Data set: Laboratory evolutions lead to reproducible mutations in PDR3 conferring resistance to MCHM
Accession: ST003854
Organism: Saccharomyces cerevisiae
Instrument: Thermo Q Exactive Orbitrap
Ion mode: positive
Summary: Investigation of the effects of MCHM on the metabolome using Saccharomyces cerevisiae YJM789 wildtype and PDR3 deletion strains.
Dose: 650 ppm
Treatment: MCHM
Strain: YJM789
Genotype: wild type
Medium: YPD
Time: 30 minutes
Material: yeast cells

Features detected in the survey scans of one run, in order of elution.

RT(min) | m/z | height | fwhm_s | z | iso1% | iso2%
2.03 | 169.097 | 9.5e5 | 3 | - | - | -
2.03 | 113.071 | 5.3e5 | 5 | - | - | -
2.03 | 418.194 | 4.2e5 | 5 | - | - | -
2.03 | 292.150 | 1.7e5 | 6 | - | - | -
2.03 | 103.070 | 1.6e5 | 27 | - | - | -
2.03 | 381.188 | 1.3e5 | 30 | - | - | -
2.03 | 113.035 | 1.3e5 | 28 | - | - | -
2.03 | 64.018 | 1.3e5 | 13 | - | - | -
2.03 | 59.061 | 1.3e5 | 10 | - | - | -
2.04 | 328.174 | 1.3e6 | 4 | 2 | 34 | -
2.04 | 377.149 | 1.2e6 | 3 | - | - | -
2.04 | 298.101 | 1.1e6 | 3 | - | - | -
2.04 | 677.323 | 1.0e6 | 4 | 1 | 31 | -
2.04 | 510.218 | 7.3e5 | 4 | - | - | -
2.04 | 491.209 | 6.3e5 | 3 | - | - | -
2.04 | 466.230 | 6.2e5 | 5 | - | - | -
2.04 | 416.178 | 6.2e5 | 3 | - | - | -
2.04 | 570.288 | 5.2e5 | 3 | - | - | -
2.04 | 231.098 | 3.9e5 | 5 | - | - | -
2.04 | 282.118 | 3.4e5 | 6 | - | - | -
2.04 | 469.241 | 2.3e5 | 4 | - | - | -
2.04 | 363.188 | 1.8e5 | 3 | - | - | -
2.04 | 100.076 | 1.5e5 | 12 | - | - | -
2.04 | 390.199 | 1.3e5 | 12 | - | - | -
2.04 | 397.220 | 1.1e5 | 18 | - | - | -
2.06 | 519.206 | 1.3e6 | 2 | - | - | -
2.06 | 223.075 | 9.9e5 | 3 | - | - | -
2.06 | 673.352 | 9.0e5 | 3 | - | - | -
2.06 | 495.218 | 9.0e5 | 3 | - | - | -
2.06 | 402.199 | 7.8e5 | 4 | - | - | -
2.06 | 189.087 | 7.7e5 | 4 | - | - | -
2.06 | 230.114 | 6.9e5 | 4 | - | - | -
2.06 | 431.213 | 5.4e5 | 3 | - | - | -
2.06 | 416.214 | 5.0e5 | 5 | - | - | -
2.06 | 545.257 | 3.5e5 | 6 | - | - | -
2.06 | 452.176 | 3.5e5 | 2 | - | - | -
2.06 | 246.109 | 3.0e5 | 3 | - | - | -
2.06 | 287.135 | 2.7e5 | 6 | - | - | -
2.06 | 337.314 | 1.3e5 | 26 | - | - | -
2.06 | 122.082 | 1.3e5 | 10 | - | - | -
2.07 | 173.056 | 8.0e5 | 3 | - | - | -
2.07 | 347.156 | 6.3e5 | 8 | - | - | -
2.07 | 245.077 | 3.5e5 | 2 | - | - | -
2.07 | 343.173 | 2.4e5 | 4 | - | - | -
2.07 | 127.051 | 1.7e5 | 5 | - | - | -
2.07 | 189.980 | 1.1e5 | 24 | - | - | -
2.07 | 279.159 | 9.8e4 | 5 | - | - | -
2.08 | 318.130 | 2.2e6 | 3 | - | - | -
2.08 | 310.114 | 1.7e6 | 6 | 1 | 13 | -
2.08 | 234.098 | 1.5e6 | 5 | - | - | -
2.08 | 361.172 | 1.1e6 | 6 | - | - | -
2.08 | 556.273 | 1.0e6 | 4 | - | - | -
2.08 | 582.325 | 3.7e5 | 4 | - | - | -
2.08 | 726.379 | 3.6e5 | 4 | - | - | -
2.08 | 83.072 | 3.3e5 | 6 | - | - | -
2.08 | 558.289 | 2.8e5 | 6 | - | - | -
2.08 | 348.141 | 2.4e5 | 3 | - | - | -
2.08 | 292.103 | 1.9e5 | 4 | - | - | -
2.08 | 448.204 | 1.3e5 | 5 | - | - | -
2.08 | 98.072 | 9.9e4 | 18 | - | - | -
2.10 | 584.305 | 2.1e6 | 4 | 1 | 26 | -
2.10 | 359.156 | 2.1e6 | 3 | - | - | -
2.10 | 431.225 | 2.1e6 | 3 | - | - | -
2.10 | 388.183 | 2.1e6 | 4 | 1 | 13 | -
2.10 | 260.053 | 1.3e6 | 8 | - | - | -
2.10 | 501.231 | 9.1e5 | 3 | - | - | -
2.10 | 592.783 | 6.9e5 | 4 | 2 | 64 | -
2.10 | 606.286 | 6.1e5 | 3 | - | - | -
2.10 | 441.738 | 6.1e5 | 4 | - | - | -
2.10 | 331.162 | 5.0e5 | 12 | - | - | -
2.10 | 268.176 | 2.8e5 | 33 | - | - | -
2.10 | 144.102 | 1.4e5 | 29 | - | - | -
2.10 | 300.202 | 1.3e5 | 19 | - | - | -
2.10 | 282.035 | 1.1e5 | 3 | - | - | -
2.10 | 126.055 | 1.0e5 | 22 | - | - | -
2.10 | 525.303 | 1.0e5 | 5 | - | - | -
2.11 | 83.064 | 1.2e6 | 10 | - | - | -
2.11 | 506.192 | 9.4e5 | 4 | - | - | -
2.11 | 447.219 | 7.9e5 | 2 | - | - | -
2.11 | 306.094 | 7.4e5 | 5 | - | - | -
2.11 | 249.072 | 6.2e5 | 7 | - | - | -
2.11 | 642.309 | 5.6e5 | 4 | 1 | 31 | -
2.11 | 305.146 | 3.8e5 | 5 | - | - | -
2.11 | 550.119 | 3.5e5 | 4 | - | - | -
2.11 | 90.977 | 1.4e5 | 17 | - | - | -
2.11 | 141.114 | 1.2e5 | 18 | - | - | -
2.12 | 487.252 | 2.1e6 | 3 | 1 | 23 | -
2.12 | 335.074 | 1.6e6 | 5 | 1 | 9 | -
2.12 | 315.167 | 1.5e6 | 4 | - | - | -
2.12 | 299.172 | 9.0e5 | 3 | - | - | -
2.12 | 306.130 | 9.0e5 | 9 | - | - | -
2.12 | 223.075 | 7.7e5 | 4 | - | - | -
2.12 | 496.265 | 7.6e5 | 4 | 2 | 47 | -
2.12 | 294.112 | 6.5e5 | 6 | - | - | -
2.12 | 333.141 | 5.7e5 | 4 | - | - | -
2.12 | 404.178 | 5.2e5 | 3 | - | - | -
2.12 | 217.082 | 3.7e5 | 5 | - | - | -
2.12 | 278.135 | 3.6e5 | 5 | - | - | -
2.12 | 377.167 | 3.5e5 | 5 | - | - | -
2.12 | 387.188 | 2.8e5 | 5 | - | - | -
2.12 | 359.193 | 2.1e5 | 3 | - | - | -
2.12 | 134.081 | 1.3e5 | 22 | - | - | -
2.12 | 372.348 | 1.3e5 | 18 | - | - | -
2.12 | 141.091 | 1.2e5 | 22 | - | - | -
2.14 | 145.061 | 1.6e6 | 3 | - | - | -
2.14 | 705.321 | 1.3e6 | 3 | 1 | 43 | -
2.14 | 400.194 | 1.0e6 | 4 | - | - | -
2.14 | 487.215 | 8.9e5 | 5 | 1 | 20 | -
2.14 | 164.075 | 8.5e5 | 6 | - | - | -
2.14 | 474.220 | 7.1e5 | 3 | - | - | -
2.14 | 615.310 | 3.1e5 | 3 | - | - | -
2.14 | 710.347 | 2.6e5 | 3 | - | - | -
2.14 | 334.125 | 2.5e5 | 3 | - | - | -
2.14 | 630.273 | 2.1e5 | 2 | - | - | -
2.14 | 221.170 | 2.0e5 | 4 | - | - | -
2.14 | 345.141 | 1.9e5 | 4 | - | - | -
2.14 | 264.108 | 1.9e5 | 14 | - | - | -
2.14 | 61.049 | 1.9e5 | 21 | - | - | -
2.15 | 602.279 | 1.9e6 | 6 | - | - | -
2.15 | 164.092 | 1.7e6 | 3 | - | - | -
2.15 | 603.282 | 1.6e6 | 4 | 1 | 28 | -
2.15 | 712.363 | 1.5e6 | 4 | 1 | 32 | -
2.15 | 285.167 | 9.0e5 | 3 | - | - | -
2.15 | 385.170 | 8.8e5 | 4 | - | - | -
2.15 | 625.263 | 6.6e5 | 4 | 1 | 24 | -
2.15 | 302.144 | 5.5e5 | 4 | 2 | 26 | -
2.15 | 358.172 | 5.3e5 | 6 | - | - | -
2.15 | 734.345 | 4.8e5 | 2 | - | - | -
2.15 | 697.352 | 4.7e5 | 3 | - | - | -
2.15 | 147.085 | 4.4e5 | 10 | - | - | -
2.15 | 641.326 | 3.8e5 | 3 | - | - | -
2.15 | 193.089 | 3.0e5 | 3 | - | - | -
2.15 | 373.172 | 2.9e5 | 4 | - | - | -
2.15 | 743.356 | 2.7e5 | 3 | - | - | -
2.15 | 360.188 | 2.5e5 | 12 | - | - | -
2.15 | 129.055 | 2.0e5 | 9 | - | - | -
2.16 | 579.245 | 1.3e6 | 3 | 1 | 28 | -
2.16 | 319.125 | 5.2e5 | 5 | - | - | -
2.16 | 226.080 | 4.4e5 | 3 | - | - | -
2.16 | 344.156 | 3.8e5 | 6 | - | - | -
2.16 | 315.077 | 2.4e5 | 5 | - | - | -
2.16 | 476.199 | 2.0e5 | 6 | - | - | -
2.16 | 541.262 | 1.6e5 | 5 | - | - | -
2.16 | 185.984 | 1.3e5 | 35 | - | - | -
2.16 | 535.766 | 9.5e4 | 3 | - | - | -
2.18 | 252.109 | 1.9e6 | 3 | - | - | -
2.18 | 613.295 | 1.7e6 | 4 | 1 | 31 | -
2.18 | 220.082 | 1.5e6 | 6 | - | - | -
2.18 | 600.781 | 1.4e6 | 3 | 2 | 65 | -
2.18 | 238.092 | 1.3e6 | 6 | 1 | 8 | -
2.18 | 266.124 | 1.3e6 | 4 | - | - | -
2.18 | 511.252 | 8.8e5 | 5 | 1 | 22 | -
2.18 | 187.072 | 8.1e5 | 5 | - | - | -
2.18 | 268.103 | 6.6e5 | 7 | - | - | -
2.18 | 524.776 | 5.9e5 | 5 | 2 | 63 | -
2.18 | 434.189 | 5.2e5 | 3 | - | - | -
2.18 | 297.117 | 4.6e5 | 3 | - | - | -
2.18 | 651.803 | 4.0e5 | 3 | - | - | -
2.18 | 635.277 | 3.4e5 | 4 | - | - | -
2.18 | 395.168 | 2.9e5 | 4 | - | - | -
2.18 | 403.084 | 2.3e5 | 3 | - | - | -
2.18 | 600.300 | 2.3e5 | 3 | - | - | -
2.18 | 281.161 | 1.7e5 | 3 | - | - | -
2.18 | 583.284 | 1.6e5 | 3 | - | - | -
2.18 | 557.257 | 1.6e5 | 3 | - | - | -
2.18 | 436.181 | 1.4e5 | 3 | - | - | -
2.19 | 372.188 | 1.7e6 | 3 | 1 | 16 | -
2.19 | 257.161 | 1.1e6 | 3 | - | - | -
2.19 | 391.146 | 7.9e5 | 4 | - | - | -
2.19 | 626.315 | 7.1e5 | 4 | - | - | -
2.19 | 313.661 | 5.8e5 | 3 | - | - | -
2.19 | 588.263 | 5.5e5 | 5 | - | - | -
2.19 | 744.354 | 4.0e5 | 4 | - | - | -
2.19 | 507.219 | 3.9e5 | 6 | - | - | -
2.19 | 353.157 | 3.7e5 | 3 | - | - | -
2.19 | 377.131 | 2.8e5 | 5 | - | - | -
2.19 | 250.093 | 2.2e5 | 7 | - | - | -
2.19 | 114.517 | 1.5e5 | 30 | - | - | -
2.19 | 469.241 | 1.0e5 | 3 | - | - | -
2.19 | 61.034 | 1.0e5 | 22 | - | - | -
2.19 | 199.181 | 9.4e4 | 14 | - | - | -
2.19 | 531.223 | 8.8e4 | 5 | - | - | -
2.20 | 526.263 | 2.2e6 | 3 | 1 | 25 | -
2.20 | 629.290 | 1.9e6 | 3 | 1 | 29 | -
2.20 | 315.148 | 1.3e6 | 3 | - | - | -
2.20 | 429.210 | 1.1e6 | 3 | - | - | -
2.20 | 319.162 | 8.0e5 | 3 | - | - | -
2.20 | 427.722 | 5.7e5 | 3 | - | - | -
2.20 | 264.119 | 4.8e5 | 4 | - | - | -
2.20 | 432.209 | 2.8e5 | 3 | - | - | -
2.20 | 295.114 | 2.8e5 | 11 | - | - | -
2.20 | 471.220 | 1.6e5 | 7 | - | - | -
2.20 | 489.231 | 1.3e5 | 5 | - | - | -
2.20 | 100.012 | 1.2e5 | 16 | - | - | -
2.22 | 307.080 | 2.2e6 | 3 | 2 | 21 | -
2.22 | 173.056 | 1.7e6 | 3 | - | - | -
2.22 | 299.082 | 1.4e6 | 4 | 2 | 24 | -
2.22 | 535.237 | 1.1e6 | 3 | - | - | -
2.22 | 486.231 | 9.9e5 | 4 | - | - | -
2.22 | 729.342 | 5.0e5 | 3 | 1 | 37 | -
2.22 | 613.152 | 3.4e5 | 3 | - | - | -
2.22 | 374.167 | 3.2e5 | 4 | - | - | -
2.22 | 152.057 | 3.2e5 | 5 | - | - | -
2.22 | 504.745 | 2.9e5 | 3 | - | - | -
2.22 | 274.104 | 2.0e5 | 4 | - | - | -
2.22 | 384.188 | 1.8e5 | 5 | - | - | -
2.23 | 189.087 | 1.9e6 | 3 | - | - | -
2.23 | 504.262 | 1.6e6 | 3 | 2 | 51 | -
2.23 | 519.205 | 1.2e6 | 4 | 1 | 21 | -
2.23 | 378.183 | 1.1e6 | 3 | 2 | 40 | -
2.23 | 332.157 | 1.0e6 | 3 | - | - | -
2.23 | 473.236 | 9.0e5 | 4 | - | - | -
2.23 | 713.347 | 7.8e5 | 4 | - | - | -
2.23 | 336.141 | 7.5e5 | 3 | - | - | -
2.23 | 339.128 | 6.8e5 | 3 | - | - | -
2.23 | 456.209 | 6.7e5 | 3 | - | - | -
2.23 | 348.071 | 5.4e5 | 24 | 1 | 13 | -
2.23 | 501.230 | 5.3e5 | 4 | - | - | -
2.23 | 335.064 | 4.0e5 | 10 | - | - | -
2.23 | 357.177 | 3.0e5 | 4 | - | - | -
2.23 | 639.310 | 2.7e5 | 4 | - | - | -
2.23 | 634.283 | 1.4e5 | 7 | - | - | -
2.23 | 175.072 | 1.1e5 | 6 | - | - | -
2.23 | 403.232 | 8.8e4 | 9 | - | - | -
2.23 | 347.315 | 8.2e4 | 7 | - | - | -
2.23 | 199.133 | 8.2e4 | 10 | - | - | -
2.24 | 542.258 | 1.6e6 | 4 | 1 | 19 | -
2.24 | 578.261 | 1.3e6 | 3 | 1 | 26 | -
2.24 | 258.156 | 1.2e6 | 5 | 1 | 10 | -
2.24 | 367.136 | 1.1e6 | 4 | - | - | -
2.24 | 305.146 | 6.9e5 | 3 | - | - | -
2.24 | 594.289 | 6.2e5 | 4 | - | - | -
2.24 | 618.274 | 5.3e5 | 3 | 1 | 39 | -
2.24 | 272.124 | 5.2e5 | 3 | - | - | -
2.24 | 697.314 | 4.4e5 | 3 | - | - | -
2.24 | 210.124 | 2.7e5 | 5 | - | - | -
2.24 | 454.278 | 2.5e5 | 6 | - | - | -
2.24 | 472.204 | 2.5e5 | 3 | - | - | -
2.24 | 612.300 | 2.4e5 | 4 | - | - | -
2.24 | 227.643 | 1.6e5 | 5 | - | - | -
2.26 | 388.183 | 1.8e6 | 3 | 1 | 17 | -
2.26 | 613.295 | 9.5e5 | 3 | 1 | 32 | -
2.26 | 278.099 | 9.2e5 | 3 | - | - | -
2.26 | 608.779 | 8.2e5 | 3 | 2 | 55 | -
2.26 | 492.194 | 8.1e5 | 4 | - | - | -
2.26 | 331.162 | 5.2e5 | 3 | - | - | -
2.26 | 503.210 | 4.8e5 | 5 | - | - | -
2.26 | 260.124 | 2.7e5 | 3 | - | - | -
2.26 | 500.243 | 2.7e5 | 5 | - | - | -
2.26 | 410.165 | 2.6e5 | 3 | - | - | -
2.26 | 307.151 | 2.4e5 | 3 | - | - | -
2.26 | 490.215 | 2.2e5 | 3 | - | - | -
2.26 | 309.130 | 2.2e5 | 9 | - | - | -
2.26 | 296.098 | 2.2e5 | 14 | - | - | -
2.26 | 345.221 | 2.2e5 | 4 | - | - | -
2.26 | 255.145 | 2.0e5 | 6 | - | - | -
2.26 | 129.582 | 1.8e5 | 5 | - | - | -
2.26 | 329.219 | 1.4e5 | 4 | - | - | -
2.26 | 364.065 | 1.2e5 | 20 | - | - | -
2.26 | 142.027 | 9.9e4 | 14 | - | - | -
2.26 | 437.194 | 9.7e4 | 6 | - | - | -
2.26 | 420.259 | 9.1e4 | 12 | - | - | -
2.27 | 402.199 | 1.7e6 | 3 | - | - | -
2.27 | 532.773 | 1.3e6 | 3 | 2 | 56 | -
2.27 | 261.120 | 1.3e6 | 6 | 1 | 8 | -
2.27 | 486.727 | 4.5e5 | 3 | - | - | -
2.27 | 600.262 | 4.3e5 | 3 | 1 | 27 | 57
2.27 | 459.220 | 3.7e5 | 3 | - | - | -
2.27 | 559.286 | 3.6e5 | 3 | 2 | 57 | -
2.27 | 458.188 | 3.4e5 | 4 | - | - | -
2.27 | 349.136 | 3.0e5 | 6 | - | - | -
2.27 | 415.194 | 2.9e5 | 6 | - | - | -
2.27 | 434.152 | 2.5e5 | 6 | - | - | -
2.27 | 468.171 | 2.5e5 | 3 | - | - | -
2.27 | 503.248 | 1.8e5 | 4 | - | - | -
2.27 | 259.140 | 1.6e5 | 7 | - | - | -
2.27 | 322.125 | 1.1e5 | 3 | - | - | -
2.28 | 220.093 | 1.6e6 | 4 | - | - | -
2.28 | 669.321 | 1.1e6 | 4 | 1 | 30 | -
2.28 | 599.279 | 9.3e5 | 3 | - | - | -
2.28 | 521.221 | 9.0e5 | 3 | - | - | -
2.28 | 445.204 | 8.9e5 | 3 | - | - | -
2.28 | 277.140 | 6.0e5 | 6 | - | - | -
2.28 | 259.129 | 5.4e5 | 5 | - | - | -
2.28 | 588.805 | 4.8e5 | 3 | 3 | 60 | -
2.28 | 329.194 | 4.2e5 | 5 | - | - | -
2.28 | 691.305 | 3.8e5 | 7 | - | - | -
2.28 | 596.229 | 3.5e5 | 2 | - | - | -
2.28 | 671.300 | 3.4e5 | 4 | - | - | -
2.28 | 506.242 | 2.6e5 | 3 | - | - | -
2.28 | 335.165 | 2.5e5 | 3 | - | - | -
2.28 | 523.214 | 2.4e5 | 5 | - | - | -
2.28 | 131.035 | 8.9e4 | 6 | - | - | -
2.30 | 575.286 | 1.1e6 | 3 | 2 | 58 | -
2.30 | 303.130 | 9.2e5 | 3 | - | - | -
2.30 | 454.728 | 6.9e5 | 3 | 2 | 48 | -
2.30 | 515.221 | 5.0e5 | 3 | - | - | -
2.30 | 530.258 | 3.7e5 | 3 | - | - | -
2.30 | 586.280 | 3.5e5 | 4 | - | - | -
2.30 | 335.156 | 3.1e5 | 4 | - | - | -
2.30 | 418.193 | 2.4e5 | 3 | - | - | -
2.30 | 572.268 | 2.3e5 | 6 | - | - | -
2.30 | 529.226 | 2.0e5 | 4 | - | - | -
2.30 | 338.057 | 1.5e5 | 8 | - | - | -
2.30 | 330.060 | 1.2e5 | 6 | - | - | -
2.31 | 295.074 | 1.1e6 | 4 | 2 | 21 | -
2.31 | 731.853 | 7.1e5 | 3 | 2 | 84 | -
2.31 | 502.245 | 6.9e5 | 6 | - | - | -
2.31 | 517.226 | 6.0e5 | 4 | 1 | 26 | -
2.31 | 247.104 | 5.6e5 | 3 | - | - | -
2.31 | 305.110 | 5.2e5 | 4 | - | - | -
2.31 | 251.626 | 4.8e5 | 6 | 2 | 18 | -
2.31 | 740.367 | 3.6e5 | 3 | - | - | -
2.31 | 604.258 | 3.6e5 | 4 | - | - | -
2.31 | 742.844 | 3.4e5 | 3 | 2 | 97 | -
2.31 | 587.250 | 1.4e5 | 3 | - | - | -
2.31 | 99.081 | 7.7e4 | 5 | - | - | -
2.32 | 348.670 | 2.1e6 | 3 | 2 | 35 | -
2.32 | 573.252 | 1.6e6 | 3 | - | - | -
2.32 | 184.074 | 1.5e6 | 14 | 1 | 6 | -
2.32 | 404.178 | 1.0e6 | 3 | - | - | -
2.32 | 284.640 | 9.5e5 | 4 | 2 | 28 | -
2.32 | 170.066 | 8.9e5 | 3 | - | - | -
2.32 | 287.077 | 6.2e5 | 4 | - | - | -
2.32 | 213.582 | 5.0e5 | 4 | - | - | -
2.32 | 357.675 | 4.3e5 | 3 | - | - | -
2.32 | 194.066 | 4.1e5 | 3 | - | - | -
2.32 | 392.186 | 3.8e5 | 2 | - | - | -
2.32 | 714.343 | 3.5e5 | 3 | - | - | -
2.32 | 291.130 | 3.4e5 | 10 | - | - | -
2.32 | 655.305 | 2.8e5 | 4 | - | - | -
2.32 | 401.165 | 2.8e5 | 3 | - | - | -
2.32 | 718.313 | 2.7e5 | 3 | - | - | -
2.32 | 656.304 | 2.5e5 | 3 | - | - | -
2.32 | 452.176 | 2.5e5 | 3 | - | - | -
2.32 | 324.059 | 1.8e5 | 13 | - | - | -
2.34 | 393.144 | 1.6e6 | 3 | - | - | -
2.34 | 715.832 | 8.0e5 | 4 | 2 | 59 | -
2.34 | 211.108 | 6.1e5 | 4 | - | - | -
2.34 | 315.148 | 4.1e5 | 4 | - | - | -
2.34 | 682.808 | 3.5e5 | 2 | - | - | -
2.34 | 651.270 | 3.2e5 | 3 | - | - | -
2.34 | 625.295 | 2.3e5 | 3 | - | - | -
2.34 | 663.257 | 1.3e5 | 4 | - | - | -
2.34 | 244.166 | 1.3e5 | 3 | - | - | -
2.35 | 333.141 | 1.9e6 | 3 | - | - | -
2.35 | 687.295 | 1.5e6 | 5 | 1 | 33 | -
2.35 | 567.284 | 1.4e6 | 3 | 2 | 55 | -
2.35 | 305.645 | 9.6e5 | 4 | 2 | 25 | -
2.35 | 522.187 | 9.6e5 | 4 | - | - | -
2.35 | 576.351 | 9.2e5 | 4 | 1 | 35 | -
2.35 | 288.679 | 7.7e5 | 3 | 2 | 33 | -
2.35 | 689.274 | 6.9e5 | 3 | - | - | -
2.35 | 490.179 | 5.2e5 | 3 | - | - | -
2.35 | 613.295 | 5.2e5 | 3 | - | - | -
2.35 | 433.168 | 5.2e5 | 4 | - | - | -
2.35 | 616.258 | 4.8e5 | 4 | - | - | -
2.35 | 632.266 | 3.3e5 | 4 | - | - | -
2.35 | 319.151 | 2.8e5 | 5 | - | - | -
2.35 | 651.328 | 2.4e5 | 3 | - | - | -
2.35 | 578.275 | 2.2e5 | 4 | - | - | -
2.35 | 497.733 | 2.0e5 | 5 | - | - | -
2.35 | 326.052 | 1.9e5 | 6 | - | - | -
2.35 | 240.153 | 1.8e5 | 5 | - | - | -
2.35 | 367.190 | 1.8e5 | 3 | - | - | -
2.35 | 306.601 | 1.3e5 | 6 | - | - | -
2.36 | 448.203 | 4.2e5 | 3 | - | - | -
2.36 | 511.750 | 3.6e5 | 3 | - | - | -
2.36 | 61.042 | 3.4e5 | 6 | - | - | -
2.36 | 686.312 | 3.2e5 | 3 | - | - | -
2.36 | 387.199 | 2.9e5 | 4 | - | - | -
2.36 | 533.221 | 2.6e5 | 4 | - | - | -
2.36 | 681.321 | 2.3e5 | 4 | - | - | -
2.36 | 374.167 | 2.3e5 | 3 | - | - | -
2.36 | 226.155 | 2.3e5 | 5 | - | - | -
2.36 | 277.115 | 2.0e5 | 2 | - | - | -
2.36 | 181.074 | 2.0e5 | 3 | - | - | -
2.36 | 376.146 | 1.7e5 | 4 | - | - | -
2.36 | 341.165 | 1.5e5 | 3 | - | - | -
2.36 | 95.045 | 9.8e4 | 11 | - | - | -
2.38 | 640.295 | 1.8e6 | 3 | 2 | 63 | -
2.38 | 180.087 | 1.3e6 | 5 | - | - | -
2.38 | 303.146 | 1.2e6 | 3 | - | - | -
2.38 | 652.301 | 1.0e6 | 3 | 2 | 65 | -
2.38 | 620.253 | 9.2e5 | 3 | - | - | -
2.38 | 321.141 | 5.1e5 | 3 | - | - | -
2.38 | 560.232 | 3.6e5 | 4 | - | - | -
2.38 | 412.144 | 3.6e5 | 3 | - | - | -
2.38 | 238.155 | 3.4e5 | 3 | - | - | -
2.38 | 252.663 | 3.1e5 | 4 | - | - | -
2.38 | 318.055 | 2.5e5 | 4 | - | - | -
2.38 | 400.183 | 2.2e5 | 4 | - | - | -
2.38 | 602.242 | 2.1e5 | 6 | - | - | -
2.38 | 216.627 | 1.9e5 | 8 | - | - | -
2.38 | 364.240 | 1.7e5 | 3 | - | - | -
2.38 | 631.271 | 1.6e5 | 4 | - | - | -
2.38 | 243.102 | 1.3e5 | 28 | - | - | -
2.38 | 63.045 | 1.0e5 | 16 | - | - | -
2.38 | 183.102 | 9.6e4 | 12 | - | - | -
2.38 | 230.150 | 8.7e4 | 3 | - | - | -
